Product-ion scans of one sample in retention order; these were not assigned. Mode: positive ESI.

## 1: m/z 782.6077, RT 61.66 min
184.1089 3
301.2196 10
459.1015 12
658.7205 5
684.7048 9
685.4475 28
723.7271 73
764.7919 8
782.6122 100

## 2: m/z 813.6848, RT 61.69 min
184.0302 100
630.7913 3
631.6085 8
632.6384 9
633.6755 26
649.8419 5
650.7645 5
651.7245 11
754.6604 8
795.7021 22

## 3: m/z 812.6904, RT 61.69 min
184.0865 6
264.3038 2
620.7136 5
630.6593 14
631.6906 29
632.6736 100
633.6445 5
634.6859 12
648.7675 5
649.7273 14
650.7048 41
753.6427 14
794.7186 2

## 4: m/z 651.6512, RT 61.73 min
265.3333 8
266.3002 4
300.2735 2
341.3305 3
385.4365 3
386.4759 5
523.7445 2
577.5599 2
593.6849 10
620.6404 2
621.7224 22
631.7039 3
633.6546 100
634.3302 7

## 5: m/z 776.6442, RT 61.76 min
183.9880 100
184.9964 25
185.9921 11
591.6061 3

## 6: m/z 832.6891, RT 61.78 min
184.0074 100
354.9821 9
385.2819 23
425.2787 6
446.3783 22
448.4901 34
464.4212 8
472.4652 13
474.4673 32
475.1562 8
492.4719 15
493.5610 9
504.5078 8
532.2626 7
592.7699 7
594.6848 11
618.7676 8
647.8763 20
669.7145 9
734.5229 10
751.7792 15
772.6935 24
773.6473 8
774.8606 23
789.8066 48
814.7045 71
823.2089 11
824.0945 13

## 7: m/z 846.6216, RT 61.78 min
104.1069 2
125.0000 2
146.9817 19
164.0081 4
184.0730 100
185.0766 9
186.0776 8
641.5856 6
661.6121 4
663.5673 15
705.5769 7
734.2786 3
787.5605 21
790.3394 6

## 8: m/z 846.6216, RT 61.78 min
464.6936 3
492.4745 3
512.2076 2
535.0884 2
653.5006 3
661.6812 3
663.6686 4
695.3842 2
705.5895 6
734.4471 4
747.6543 6
748.6798 4
759.6335 3
787.5684 100
788.5706 8
790.1598 33
791.5663 6
803.6556 9
808.6416 2
828.7522 6
831.6403 2

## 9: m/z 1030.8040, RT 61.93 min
390.1205 16
426.1970 42
427.3090 15
428.3559 46
430.2872 14
493.4905 15
581.6218 14
591.4842 20
681.4628 16
723.4561 100
725.6700 71
734.8766 15
749.5431 17
802.5089 17
808.6857 23
852.5243 25
870.8040 18
927.0377 15
957.7684 22
970.4607 19
971.4342 41
972.7979 27
974.6926 64
983.8622 32
998.8229 28
999.4700 19
1011.9181 69
1012.8710 69

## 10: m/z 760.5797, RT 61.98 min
184.0192 100
364.2552 7
365.2909 6
366.2645 3
367.3549 3
368.3670 6
392.3231 11
393.3281 18
394.2990 11
396.3812 3
619.7359 2
742.6688 7

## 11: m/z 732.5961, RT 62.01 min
184.0580 100
313.2592 19
392.4261 9
464.2207 11
476.4883 18
509.6664 10
528.1768 9
591.7079 12
601.5353 19
607.8510 13
608.7019 12
620.4404 8
633.4768 6
673.8810 13
675.3073 29
676.4054 80
677.3855 80
713.8730 24
714.7206 7
715.7908 21

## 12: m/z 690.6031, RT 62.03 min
95.0855 6
105.0701 2
107.0855 2
109.1013 4
121.1011 3
123.1168 3
131.0856 2
133.1005 2
135.1166 2
171.1167 2
184.0730 100
203.1790 4
315.2680 6
341.3050 24
389.3056 13

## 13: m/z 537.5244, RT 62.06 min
139.1257 34
152.9437 27
163.0893 31
165.1311 18
179.2254 11
199.0120 21
202.1069 24
229.2244 28
263.0826 22
271.1651 18
281.2803 10
285.0953 22
299.2991 35
345.0625 12
347.1785 27
383.2359 9
411.1683 23
421.2826 11
439.3603 64
453.2774 34
470.4225 95
477.0918 35
481.3557 100
482.3970 33
510.2697 17
519.5897 40
520.4396 16
526.0813 10

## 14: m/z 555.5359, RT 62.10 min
206.2038 38
210.2349 10
244.9460 37
259.2619 38
265.2707 15
289.2904 19
291.3049 24
298.3463 11
309.0997 21
311.3047 40
323.3696 14
346.3900 6
350.2721 12
355.2181 27
356.1944 26
367.2177 20
382.2866 23
399.2755 18
401.4500 15
448.1126 13
471.3911 21
481.2180 34
484.4519 25
499.4764 8
505.7417 13
519.1510 16
537.4525 100
538.3711 69

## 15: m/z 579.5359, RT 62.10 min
123.0492 1
137.1395 1
151.0916 1
165.1675 1
221.1843 1
239.1624 11
249.1725 2
267.1947 8
579.5297 100

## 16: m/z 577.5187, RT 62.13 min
239.1656 47
247.2233 64
265.3066 100
267.3251 25
321.2480 60
568.1746 26

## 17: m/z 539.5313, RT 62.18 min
100.0102 56
141.0506 19
181.2301 58
183.0997 31
189.0292 18
208.1249 16
227.0887 21
257.2176 18
308.9641 25
363.7881 15
469.4989 76
497.2640 29
512.2802 59
521.6686 100
528.3613 29
530.5093 64

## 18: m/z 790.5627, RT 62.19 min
184.0448 100
264.2612 19
292.3649 28
294.3633 37
322.2784 32
460.0776 33
463.2039 14
468.3521 20
607.5099 38
644.5959 31
665.8900 28
666.7500 99
714.5627 13
731.5070 22
734.4399 42
747.6094 46
748.6552 16
772.9541 60
778.4535 18

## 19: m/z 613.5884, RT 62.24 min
128.9862 6
157.0418 5
173.1127 24
175.1137 6
201.1374 24
231.2667 14
253.2002 17
256.8667 14
264.2351 13
267.9098 16
297.2612 100
340.0620 8
356.1481 12
357.0801 27
358.0489 46
371.2803 25
373.1042 10
375.2653 27
390.0085 21
445.4048 21
503.5547 19
513.6740 18
538.3874 11
553.3520 30
595.6107 31
596.5917 36

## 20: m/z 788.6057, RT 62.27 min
183.9899 43
464.1288 3
479.5514 3
531.1146 7
532.3651 6
644.9976 4
647.6464 9
675.3384 5
728.6421 6
729.4994 4
731.3065 11
732.3331 100
733.3436 9
770.9385 11

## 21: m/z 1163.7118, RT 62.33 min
397.4401 18
455.3540 7
538.2621 7
547.1238 21
550.1802 29
572.1553 9
676.7866 48
745.6110 11
755.5894 27
810.7520 7
823.2891 11
835.6912 19
837.6053 19
848.5837 8
869.0076 8
873.1005 15
892.5917 9
980.5900 15
1017.6366 32
1021.3073 21
1035.4854 37
1081.8434 21
1101.9855 11
1103.9344 60
1118.9954 6
1131.7179 26
1145.8722 100
1146.7914 17

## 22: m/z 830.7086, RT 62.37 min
184.1583 100
225.2401 12
325.1249 11
442.1196 18
463.1986 10
470.3307 8
481.3827 14
489.1975 26
490.1534 17
491.2920 15
492.3358 66
517.2204 9
518.3975 11
551.8063 13
562.3245 7
575.5607 20
578.5712 24
596.3727 9
648.7080 8
689.5449 16
707.5707 35
711.9276 27
769.5731 9
787.5808 81
796.9810 17
812.9053 32
813.8491 25

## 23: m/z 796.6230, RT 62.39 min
184.0162 4
264.2674 6
265.2494 5
266.3123 2
614.6345 3
615.6716 7
616.6730 22
618.7128 4
634.6504 7
737.5814 100
738.3154 3

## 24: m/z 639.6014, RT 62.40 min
239.1967 3
283.3368 11
284.2846 7
297.1343 6
307.2340 2
309.3703 4
311.3288 3
312.2577 11
327.3922 5
345.2003 3
369.4283 11
383.3990 7
387.3256 100
401.3793 5
509.5449 4
511.6018 2
611.2830 5

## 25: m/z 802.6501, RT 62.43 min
183.9763 100
185.0421 21
186.0300 5
619.4172 3
759.7380 2
784.6749 12

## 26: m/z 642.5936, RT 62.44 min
313.2371 3
314.3595 4
339.3309 17
340.3765 32
341.3435 31
342.3422 35
343.3406 21
345.2151 5
355.2236 11
369.3878 23
383.2849 28
387.2071 3
397.4057 6
411.4631 4
425.4315 8
439.5134 3
481.5032 8
509.4884 3
537.6221 21
557.5349 3
582.4471 4
606.4869 7
607.5989 91
623.7627 7
624.5970 61
625.5573 100
626.3462 3
634.5569 3

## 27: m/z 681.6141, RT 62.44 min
106.0716 51
139.0703 46
189.8158 49
311.9108 51
341.3081 100
420.8044 47
429.7459 54
431.3724 59
622.8079 60
622.9738 44
644.0765 65

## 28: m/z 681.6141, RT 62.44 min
297.3486 1
299.2589 2
311.2963 4
341.3461 9
383.3694 10
384.4562 3
395.3676 5
407.4073 4
408.4640 8
415.4169 2
438.3690 2
443.2789 2
493.2755 2
537.6860 8
539.5726 3
544.5111 2
548.5555 2
555.5738 2
576.7036 10
622.0261 6
623.4921 2
624.3777 2
625.5545 4
645.7133 4
646.5253 2
663.6979 36
664.6534 5
681.6135 100

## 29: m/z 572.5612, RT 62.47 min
125.1584 29
135.0128 68
147.1075 42
175.1625 18
213.9269 32
229.1768 25
231.1234 16
265.0005 22
288.3486 38
293.1651 25
311.3611 70
319.2680 62
368.2003 26
432.1900 44
490.4309 80
520.4197 100
554.6732 34

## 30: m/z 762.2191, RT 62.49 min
184.0096 100
184.9669 15
280.9903 21
282.0058 16
283.0000 36
284.0476 9
285.0272 8
343.0368 5
357.0916 7
364.3118 4
365.2645 4
366.2892 5
393.2798 5
394.2501 6
421.3188 4
430.1176 7
431.0879 21
432.0700 12
433.0861 12
463.2117 14
504.1621 6
505.1384 28
506.1314 19
507.1159 31
619.6113 6
620.6465 79
621.7972 4
743.6433 6

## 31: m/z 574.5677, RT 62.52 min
133.0994 15
137.1275 19
161.0828 8
178.9122 13
189.2313 34
212.1949 19
223.1946 11
237.2996 23
294.3657 9
313.1196 18
319.1186 17
321.2801 45
323.0302 13
455.3265 13
513.2981 36
524.5554 12
529.3885 12
532.5494 52
539.6390 17
556.7283 12
557.6291 100

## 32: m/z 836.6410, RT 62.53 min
362.3815 7
363.3328 4
474.4023 13
475.4201 32
476.3165 23
653.5726 18
656.6523 8
695.7374 5
776.9733 10
777.6110 100
778.6476 5
818.7843 11

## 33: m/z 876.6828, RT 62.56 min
183.9865 100
490.3445 2
492.4384 8
494.4929 4
507.8092 2
564.4966 4
671.9342 3
693.6501 11
735.6405 3
777.5144 2
816.6920 5
817.7313 29
833.8096 2
858.7290 11
859.8678 4

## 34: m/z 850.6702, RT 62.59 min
184.0969 88
403.2729 15
483.3690 11
490.4330 9
528.2048 7
530.3740 8
539.3358 9
541.2625 11
582.4441 7
595.6347 6
636.8064 8
637.8606 8
644.2455 32
645.6934 10
667.6147 15
670.6123 13
688.7186 10
709.7146 29
721.7260 9
727.6477 73
739.6041 10
753.0760 8
791.0022 24
791.6713 100
792.7037 23
807.6011 7
832.3315 10
834.1757 14

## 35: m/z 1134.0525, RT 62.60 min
381.1423 13
390.1075 45
439.1608 19
449.0045 12
522.4791 31
523.4567 20
528.5088 21
543.3419 11
561.4700 61
617.6250 38
644.0823 19
685.6416 100
770.5923 13
796.5983 25
838.5996 22
865.7174 12
901.4983 26
915.3224 24
954.8875 38
1053.7958 35
1057.8615 12
1087.9811 17
1091.1589 11
1097.2670 49
1105.6661 57
1115.9290 40
1116.6121 11
1117.7919 19

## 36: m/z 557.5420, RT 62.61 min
125.1504 3
163.1447 4
187.1735 4
261.3005 5
325.2648 5
345.3963 3
348.2073 4
363.2682 3
375.6795 4
393.6620 8
403.7666 6
431.4057 24
445.5320 13
447.5098 20
476.5699 7
521.4738 14
522.6103 4
539.5886 41
540.7155 4
557.5435 100

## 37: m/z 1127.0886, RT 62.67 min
337.3346 16
369.2688 25
498.5630 55
515.3110 39
522.6594 17
530.3301 13
538.4178 15
545.4785 23
605.5184 41
746.7383 20
749.4943 11
829.7343 29
880.7407 27
894.8459 23
921.8043 69
927.5728 22
999.3364 59
1029.8484 59
1067.7056 34
1068.7448 25
1071.7366 20
1081.9841 59
1085.5741 33
1092.1534 51
1093.7606 42
1095.8296 39
1110.0125 100
1111.2760 51

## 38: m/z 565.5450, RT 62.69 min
123.0550 6
124.0104 9
135.0962 12
137.0715 9
149.1635 11
150.1217 10
151.1787 7
153.1054 6
163.1409 10
166.0775 8
178.1431 8
184.1483 6
191.1345 8
192.1376 11
206.2220 8
207.1933 10
208.1999 6
220.1716 7
239.1218 14
248.2577 8
289.2296 26
290.2645 35
291.2544 24
297.1920 6
298.2477 11
307.3414 34
308.2628 100
309.3239 67

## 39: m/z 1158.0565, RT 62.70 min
319.2870 20
362.2271 15
398.4920 33
440.2711 23
519.6128 9
709.8354 5
792.5645 8
794.5284 22
808.4629 30
835.7473 14
872.4650 10
883.8193 20
901.6907 22
996.7305 20
1098.6177 17
1115.4883 15
1126.0005 11
1127.9686 12
1128.7311 31
1140.3842 100

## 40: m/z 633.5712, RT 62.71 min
165.2148 4
177.1873 4
247.2119 5
248.2739 6
264.1744 17
265.2346 63
266.2210 46
267.3078 15
276.3320 8
277.1845 6
283.3096 4
284.3492 5
293.2619 20
294.2433 25
295.3179 21
321.2950 7
322.3885 6
332.2649 4
349.4039 7
350.3463 18
367.4366 5
368.3623 8
558.6634 6
559.6244 28
577.6374 5
603.7101 13
613.6953 8
615.6608 100

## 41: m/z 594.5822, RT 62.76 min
282.2688 12
300.2094 5
310.3568 100
311.3274 4
334.3015 4
340.2772 3
342.8918 3
437.3479 3
511.2330 3
562.1874 6
576.6050 15
578.9683 6

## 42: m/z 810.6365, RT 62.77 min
384.3577 2
618.7487 5
630.6556 100
631.6756 2
632.7690 7
648.6492 42
751.6051 20
792.8352 3

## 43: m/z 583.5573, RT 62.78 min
240.2248 3
313.3400 9
314.3316 12
315.3141 10
319.3077 2
341.3212 2
463.3611 2
485.3597 2
525.4418 4
564.7865 2
565.6143 100

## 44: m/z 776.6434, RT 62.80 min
184.0182 100
185.0300 33
186.0753 12
512.3110 3
591.7751 2
716.6520 3
758.9109 3

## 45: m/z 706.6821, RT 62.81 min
184.0325 5
356.2499 4
453.3374 3
454.1654 5
519.4077 4
579.3680 40
580.4134 100
581.4537 8
582.1644 3
689.5632 4

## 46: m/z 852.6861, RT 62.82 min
184.0262 100
185.0109 4
403.1158 3
502.3121 3
518.7050 4
533.3294 5
539.5344 5
554.4337 5
584.3719 4
590.5258 5
616.7585 3
630.5022 6
645.5271 8
667.5414 4
668.4989 4
669.5845 24
711.6152 11
716.4712 5
728.7341 5
729.7136 13
730.7454 4
765.4349 6
792.6492 9
793.7540 83
809.7478 8
834.8113 16
835.8346 8
843.9054 7

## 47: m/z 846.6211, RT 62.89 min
124.9995 2
146.9817 11
184.0730 100
185.0765 6
186.0773 5
399.2250 4
641.5841 3
661.6141 4
663.5668 8
787.5615 11

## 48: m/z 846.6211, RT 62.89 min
325.3398 4
399.3360 6
443.3025 4
444.2803 4
492.4963 13
507.2089 4
521.2316 4
528.3446 8
535.3191 4
562.4579 7
573.7280 5
576.0358 7
582.3273 8
589.7043 9
593.2206 4
643.6373 10
661.7453 4
705.6274 11
706.7516 7
723.6239 32
787.6227 100
788.8379 6
797.9802 4
803.5787 8
804.7264 6
827.9623 4
828.7778 12
829.4928 4

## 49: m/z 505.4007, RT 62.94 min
193.1483 17
283.0929 54
350.2800 28
351.3338 12
383.3140 32
428.1321 74
445.2577 39
446.2780 28
463.1671 40
474.2761 41
487.3466 100
493.4553 45

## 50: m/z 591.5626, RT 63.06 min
141.1786 6
155.1535 8
169.1021 6
183.1583 9
191.1323 6
197.1125 6
233.2271 9
253.2352 9
265.2581 10
267.2187 18
275.2296 6
290.3587 15
291.3260 21
309.0592 100
309.9496 6
313.3534 5
323.3746 13
325.3862 13
339.2838 6
341.4239 8
374.4085 9
387.2743 9
416.3746 6
451.5228 6
499.4486 6
517.6013 7
529.6973 7
573.6827 31

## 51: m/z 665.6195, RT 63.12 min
311.3359 100
356.2994 2
608.3878 3
609.4876 10
647.6474 2
648.7185 5

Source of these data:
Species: Homo sapiens
Acquired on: LTQ Orbitrap Velos
Extract: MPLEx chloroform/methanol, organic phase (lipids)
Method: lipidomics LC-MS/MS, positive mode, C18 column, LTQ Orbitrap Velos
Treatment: mock infection
Material: cultured lung cells, lipid extract
Strain: Calu-3
Time: 36 h
Project: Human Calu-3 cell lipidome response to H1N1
